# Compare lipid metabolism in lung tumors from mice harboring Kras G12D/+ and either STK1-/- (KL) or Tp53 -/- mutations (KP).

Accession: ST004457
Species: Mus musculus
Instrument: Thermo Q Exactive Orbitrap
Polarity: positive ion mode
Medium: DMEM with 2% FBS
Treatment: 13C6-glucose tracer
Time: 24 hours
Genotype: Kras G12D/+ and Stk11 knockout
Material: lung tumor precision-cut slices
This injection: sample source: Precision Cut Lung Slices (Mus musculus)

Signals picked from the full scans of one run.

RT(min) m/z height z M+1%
11.60 727.607 3.3e7 - -
11.61 712.556 4.1e7 - -
11.63 768.553 1.1e7 1 44
11.64 744.553 2.8e7 1 42
11.64 738.505 2.7e7 1 40
11.64 764.558 1.6e7 1 42
11.64 809.578 1.4e7 1 49
11.64 1462.083 1.4e7 1 80
11.64 1491.108 7.9e6 1 64
11.64 747.563 7.3e6 1 49
11.65 782.568 1.2e8 1 47
11.65 806.568 4.1e7 1 47
11.65 641.302 3.4e7 1 24
11.65 605.550 2.9e7 1 34
11.65 785.578 2.9e7 1 43
11.65 794.589 1.2e7 1 44
11.66 738.645 1.4e7 1 56
11.67 1438.084 7.8e7 1 88
11.67 740.557 1.9e7 1 44
11.67 729.590 1.2e7 1 43
11.68 1514.113 1.0e7 1 89
11.69 757.636 1.2e7 1 76
11.70 749.609 4.5e7 - -
11.70 744.592 3.4e7 - -
11.70 742.585 2.3e7 - -
11.70 751.616 2.0e7 1 40
11.70 763.656 7.7e6 1 33
11.70 736.565 1.1e8 1 25
11.70 745.595 5.0e7 1 73
11.70 743.589 3.2e7 - -
11.70 1481.155 2.1e7 - -
11.70 1470.118 1.7e7 - -
11.70 741.582 1.6e7 - -
11.70 759.643 1.5e7 1 60
11.70 740.578 1.5e7 - -
11.70 1474.133 1.1e7 - -
11.70 755.629 1.0e7 1 69
11.70 1484.165 7.3e6 1 67
11.71 739.575 1.1e7 - -
11.72 750.612 1.5e7 - -
11.73 1464.099 5.6e8 1 90
11.73 1437.136 1.9e7 1 68
11.73 1482.159 1.4e7 1 77
11.73 1475.135 1.3e7 1 115
11.73 1471.122 8.8e6 1 83
11.76 705.590 1.4e8 1 44
11.76 754.534 1.3e7 1 49
11.76 738.571 1.2e7 - -
11.76 732.553 4.0e9 1 45
11.76 1422.052 9.7e6 1 80
11.77 690.506 4.2e7 1 37
11.78 766.574 1.1e7 1 52
11.80 1538.114 1.5e8 1 99
11.80 790.558 1.2e7 - -
11.81 806.568 2.1e9 1 50
11.81 809.578 3.2e8 1 41
11.81 819.611 1.9e7 1 66
11.81 823.625 1.4e7 1 45
11.81 817.605 1.1e7 - -
11.81 818.608 1.1e7 - -
11.81 815.597 8.8e6 - -
11.81 828.549 8.6e6 1 59
11.81 816.601 7.4e6 - -
11.82 1612.130 9.0e7 1 99
11.83 764.557 1.3e7 1 56
11.83 1526.105 1.1e7 1 93
11.83 1588.130 7.4e7 1 105
11.83 1514.114 3.3e7 1 102
11.84 720.553 1.3e8 1 44
11.84 723.563 1.7e7 1 41
11.84 799.625 1.2e7 1 34
11.85 782.568 1.2e9 1 51
11.85 785.578 2.8e8 1 41
11.85 1490.114 2.6e7 1 87
11.85 1502.114 1.3e7 1 90
11.85 794.608 8.7e6 - -
11.85 793.605 8.6e6 - -
11.86 1564.130 1.1e8 1 96
11.86 764.521 7.0e7 1 48
11.86 767.531 3.3e7 1 41
11.86 795.612 1.3e7 1 81
11.86 1478.114 1.0e7 1 124
11.88 1540.130 1.4e8 1 94
11.89 1516.130 1.2e8 1 86
11.89 773.619 3.4e7 1 45
11.89 690.542 3.4e7 1 44
11.89 771.612 2.9e7 1 64
11.89 769.605 1.7e7 - -
11.89 768.602 9.9e6 - -
11.90 758.569 1.7e9 1 46
11.90 761.578 3.9e8 1 39
11.90 770.608 1.5e7 - -
11.90 1522.084 1.4e7 1 92
11.90 767.598 1.2e7 - -
11.90 1525.095 1.1e7 - -
11.90 777.632 9.9e6 1 35
11.91 1498.083 2.2e7 1 91
11.92 1474.082 9.3e6 1 94
11.93 743.532 4.6e7 1 41
11.93 1450.120 1.3e7 1 87
11.94 740.522 1.8e8 1 47
11.94 722.511 2.6e7 1 42
11.94 766.573 1.7e7 1 55
11.94 835.594 8.3e6 1 44
11.95 692.558 1.6e8 1 40
11.95 716.522 1.4e8 1 44
11.95 719.532 3.2e7 1 35
11.95 832.584 2.8e7 1 52
11.97 790.537 2.7e7 1 48
11.97 724.528 1.7e7 1 46
11.98 808.584 3.2e8 1 53
11.98 811.594 9.0e7 1 46
11.98 749.579 1.8e7 1 34
11.99 746.569 1.6e8 1 45
11.99 751.600 2.6e7 1 43
11.99 790.558 1.1e7 1 48
12.02 787.594 9.6e7 1 44
12.02 766.537 9.3e7 1 48
12.02 769.547 2.6e7 1 35
12.03 716.558 1.4e8 1 43
12.04 742.538 5.8e7 1 40
12.04 745.548 9.5e6 - -
12.04 784.584 3.3e8 - -
12.04 674.511 6.1e7 1 40
12.04 789.601 1.4e7 - -
12.05 718.574 3.0e8 1 42
12.05 731.606 5.5e7 1 41
12.05 834.600 7.8e6 - -
12.06 790.573 1.9e8 1 49
12.06 820.584 1.0e7 1 59
12.07 1452.135 3.0e7 1 81
12.07 1518.145 2.4e7 1 92
12.07 520.508 1.5e7 1 42
12.07 538.519 1.1e7 1 37
12.07 1466.115 8.3e6 1 77
12.08 1524.133 1.8e7 1 101
12.08 756.550 8.1e6 1 55
12.09 756.642 1.6e7 - -
12.09 1492.130 1.1e7 1 101
12.10 734.569 2.7e9 1 45
12.10 747.611 7.7e7 - -
12.10 746.608 7.3e7 - -
12.10 748.614 6.9e7 - -
12.10 745.604 5.4e7 - -
12.10 744.601 5.2e7 - -
12.10 743.598 3.7e7 - -
12.10 742.594 3.4e7 - -
12.10 767.679 1.1e7 - -
12.11 737.578 4.4e8 1 40
12.11 1468.130 4.4e8 1 88
12.11 749.618 8.7e7 1 54
12.11 759.652 4.0e7 1 68
12.11 763.665 3.6e7 1 46
12.11 753.631 3.2e7 1 51
12.11 757.645 2.9e7 1 75
12.11 1500.236 9.8e6 1 78
12.14 1482.088 3.9e7 1 93
12.14 766.675 8.6e6 - -
12.15 1500.134 2.5e7 1 94
12.16 748.526 1.7e8 1 46
12.16 1526.150 2.5e7 1 87
12.17 792.589 1.5e8 1 53
12.17 766.573 1.2e8 1 45
12.17 1458.089 4.4e7 1 83
12.17 772.583 9.1e6 1 44
12.18 742.573 4.2e7 1 41
12.18 1472.048 1.0e7 1 89
12.19 724.527 4.0e8 1 46
12.19 1502.149 2.7e7 1 99
12.19 1448.047 1.7e7 1 89
12.19 753.553 1.4e7 1 39
12.20 768.589 3.6e8 1 51
12.20 669.333 1.4e7 1 34
12.20 706.574 9.8e6 1 46
12.22 1494.147 6.9e7 1 88
12.23 700.527 4.7e7 1 44
12.23 1528.165 3.6e7 1 101
12.23 1484.104 3.4e7 1 95
12.23 1504.163 2.0e7 1 85
12.23 774.542 1.4e7 1 52
12.24 744.590 1.2e8 1 43
12.24 775.634 3.7e7 1 49
12.24 760.585 1.7e9 1 47
12.24 763.594 4.0e8 1 40
12.24 1520.162 1.1e8 1 104
12.24 773.627 3.0e7 1 65
12.24 771.620 1.9e7 - -
12.24 772.624 1.6e7 - -
12.24 769.613 1.1e7 - -
12.25 729.553 2.2e7 - -
12.25 779.647 1.5e7 1 35
12.25 770.617 1.3e7 - -
12.28 726.543 1.1e8 1 47
12.28 818.605 1.3e7 1 46
12.28 1510.120 1.0e7 1 87
12.28 730.556 8.5e6 1 30
12.29 718.538 9.2e7 1 43
12.29 702.544 1.9e7 1 46
12.29 721.548 1.8e7 1 34
12.30 750.543 1.2e8 1 48
12.31 540.535 3.0e7 1 33
12.31 733.622 1.6e7 1 42
12.31 1554.182 8.3e6 1 98
12.31 748.585 6.6e7 1 46
12.32 794.605 1.3e8 1 52
12.32 783.637 1.1e7 1 53
12.34 770.605 4.0e7 1 49
12.34 1594.178 1.3e7 1 97
12.34 732.589 7.7e6 1 46
12.34 1568.162 7.3e6 1 101
12.35 834.600 3.8e8 1 53
12.35 752.559 6.1e7 1 45
12.35 837.609 5.7e7 1 42
12.35 803.631 2.7e7 1 54
12.35 755.569 1.0e7 1 41
12.37 795.563 3.6e7 1 39
12.38 792.553 1.9e8 1 49
12.38 1570.175 9.7e6 1 113
12.38 1644.194 7.7e6 1 88
12.39 813.610 1.4e8 1 46
12.39 1544.162 8.0e6 1 95
12.39 751.594 7.6e6 1 41
12.40 810.600 7.0e8 1 50
12.40 1620.194 1.5e7 1 104
12.42 1596.193 2.1e7 1 104
12.42 1578.145 9.9e6 1 101
12.43 768.553 3.4e8 1 47
12.43 789.610 1.8e8 1 43
12.43 1536.098 9.1e6 1 92
12.44 786.600 7.1e8 1 49
12.44 1528.169 1.9e7 1 91
12.44 1572.192 1.6e7 1 103
12.44 1554.144 1.2e7 1 97
12.45 718.574 6.2e8 1 45
12.45 1504.168 3.4e7 1 83
12.45 1436.142 1.8e7 1 92
12.45 730.614 1.3e7 1 38
12.45 726.600 1.0e7 1 49
12.45 1486.120 9.3e6 1 78
12.46 744.553 1.1e8 1 46
12.46 738.542 8.1e6 1 47
12.47 809.652 4.2e7 1 51
12.47 1506.178 2.1e7 1 78
12.47 1531.186 7.8e6 - -
12.48 1438.155 2.0e7 1 81
12.48 676.527 1.7e7 1 53
12.48 747.563 1.4e7 1 37
12.49 582.509 8.2e6 1 43
12.52 720.589 6.8e8 1 44
12.52 1440.170 1.7e7 1 88
12.52 730.624 1.3e7 1 72
12.52 736.643 7.4e6 1 67
12.52 836.616 6.4e7 1 50
12.52 794.569 4.7e7 1 44
12.52 732.630 1.7e7 1 59
12.52 839.626 1.2e7 1 47
12.52 550.628 1.1e7 1 41
12.52 728.618 8.1e6 1 73
12.52 742.572 7.3e6 1 43
12.53 779.632 5.4e7 1 47
12.54 820.621 8.5e6 - -
12.55 774.600 2.7e7 1 48
12.55 730.540 8.7e6 1 54
12.58 702.543 3.6e8 1 44
12.58 744.590 1.5e8 1 46
12.58 829.647 2.0e7 1 46
12.58 1404.079 1.0e7 1 91
12.59 755.567 9.2e6 - -
12.60 608.524 1.1e7 1 42
12.63 706.540 1.8e7 1 42
12.63 709.550 9.9e6 1 42
12.64 746.605 4.1e8 1 47
12.65 663.453 1.9e8 1 47
12.65 812.616 1.5e8 1 50
12.65 704.559 6.8e7 1 42
12.65 770.569 3.4e7 1 41
12.65 818.605 2.6e7 1 47
12.65 815.626 2.5e7 1 44
12.65 680.480 2.0e7 1 44
12.65 707.568 1.4e7 1 43
12.67 776.558 1.4e8 1 52
12.67 796.621 8.3e7 1 51
12.67 759.637 4.4e7 1 51
12.67 754.574 2.9e7 1 50
12.67 757.585 7.8e6 1 37
12.68 682.540 2.8e7 1 48
12.68 685.550 1.6e7 1 44
12.72 1524.194 9.4e6 1 94
12.72 775.644 8.3e6 - -
12.72 762.600 5.0e8 1 48
12.72 765.610 1.3e8 1 43
12.72 794.605 4.5e7 1 47
12.72 820.621 3.7e7 1 50
12.72 794.708 2.0e7 1 53
12.72 776.647 9.2e6 - -
12.72 777.651 8.6e6 1 73
12.72 774.641 8.2e6 - -
12.73 752.559 2.2e8 1 48
12.75 778.574 3.9e7 1 50
12.75 800.616 7.8e6 1 46
12.75 781.583 7.7e6 1 37
12.76 558.509 2.5e7 1 35
12.76 658.540 1.5e7 1 42
12.76 661.550 1.1e7 1 43
12.77 523.472 5.5e7 1 36
12.77 728.559 5.5e7 1 45
12.77 526.482 3.2e7 1 32
12.77 561.519 1.6e7 1 33
12.77 770.605 1.6e7 1 46
12.77 824.769 8.7e6 1 56
12.78 538.522 8.2e6 1 35
12.79 841.641 1.3e7 1 47
12.79 785.653 1.1e8 1 51
12.79 634.540 2.4e7 1 43
12.79 822.636 1.3e7 1 51
12.80 796.620 8.2e7 1 50
12.80 754.574 5.7e7 1 48
12.80 697.365 5.1e7 1 32
12.80 757.584 1.1e7 1 44
12.80 637.550 8.6e6 1 38
12.83 788.616 5.8e8 1 50
12.83 791.626 1.4e8 1 41
12.83 746.569 1.2e8 1 46
12.83 772.621 4.8e7 1 50
12.84 1576.225 1.4e7 1 106
12.84 730.575 1.2e7 1 49
12.87 796.585 4.6e7 1 51
12.87 1599.277 1.0e7 1 100
12.88 838.631 4.9e7 1 51
12.89 811.668 8.6e8 1 52
12.91 814.677 2.7e7 1 43
12.92 587.534 3.0e7 1 37
12.92 833.650 1.5e7 1 51
12.93 549.488 1.3e8 1 39
12.93 584.525 1.1e8 1 39
12.93 552.497 3.6e7 1 33
12.93 568.566 9.1e6 1 44
12.93 761.653 8.7e6 1 45
12.96 831.694 1.4e7 1 56
12.98 658.540 1.8e8 1 45
12.98 661.550 1.1e8 1 41
12.99 641.514 2.0e7 1 47
12.99 644.524 1.3e7 1 35
12.99 623.503 8.5e6 1 48
13.00 616.530 5.6e7 1 41
13.00 787.669 1.9e7 1 53
13.00 663.495 1.1e7 1 54
13.00 773.653 7.3e6 1 45
13.03 814.631 5.8e7 1 51
13.03 817.641 1.5e7 1 47
13.06 758.221 1.3e7 1 58
13.07 634.540 1.8e8 1 44
13.07 637.550 7.5e7 1 40
13.07 617.513 4.1e7 1 42
13.07 599.503 2.6e7 1 39
13.07 639.495 1.7e7 1 42
13.08 620.523 1.7e7 1 37
13.08 837.684 1.0e7 1 58
13.08 798.637 9.0e6 1 48
13.08 602.513 8.2e6 1 39
13.08 822.600 7.4e6 1 50
13.09 746.605 2.4e7 - -
13.11 644.597 1.6e7 1 46
13.11 626.586 1.0e7 1 31
13.12 610.540 2.6e8 1 41
13.12 613.550 1.3e8 1 35
13.12 684.556 5.7e7 1 46
13.12 687.565 2.3e7 1 40
13.12 615.495 2.3e7 1 37
13.12 618.505 1.1e7 1 42
13.12 864.647 9.5e6 - -
13.13 593.514 9.9e6 1 46
13.13 575.503 1.3e8 1 41
13.13 578.513 6.4e7 1 36
13.15 799.668 3.3e7 1 50
13.16 840.647 1.4e7 1 53
13.17 748.621 2.7e7 1 46
13.18 565.566 1.3e7 1 40
13.20 730.574 8.0e7 1 46
13.21 660.556 5.9e7 1 45
13.21 780.590 3.5e7 1 50
13.21 663.566 3.4e7 1 41
13.22 772.621 1.8e7 1 46
13.22 643.529 1.1e7 1 41
13.22 618.545 7.9e6 1 43
13.23 824.652 4.1e7 1 53
13.24 603.571 1.1e7 1 39
13.26 639.566 3.3e7 1 35
13.26 568.534 1.1e7 1 37
13.27 636.556 7.8e7 1 45
13.27 732.590 1.9e7 1 46
13.27 616.529 1.3e7 1 45
13.27 604.529 1.0e7 1 36
13.27 601.519 3.0e7 1 43
13.27 804.590 1.3e7 1 49
13.29 774.637 3.6e7 1 45
13.30 809.650 9.6e6 1 46
13.31 787.668 3.4e8 1 50
13.31 810.682 7.6e6 1 38
13.34 1600.345 9.8e6 1 95
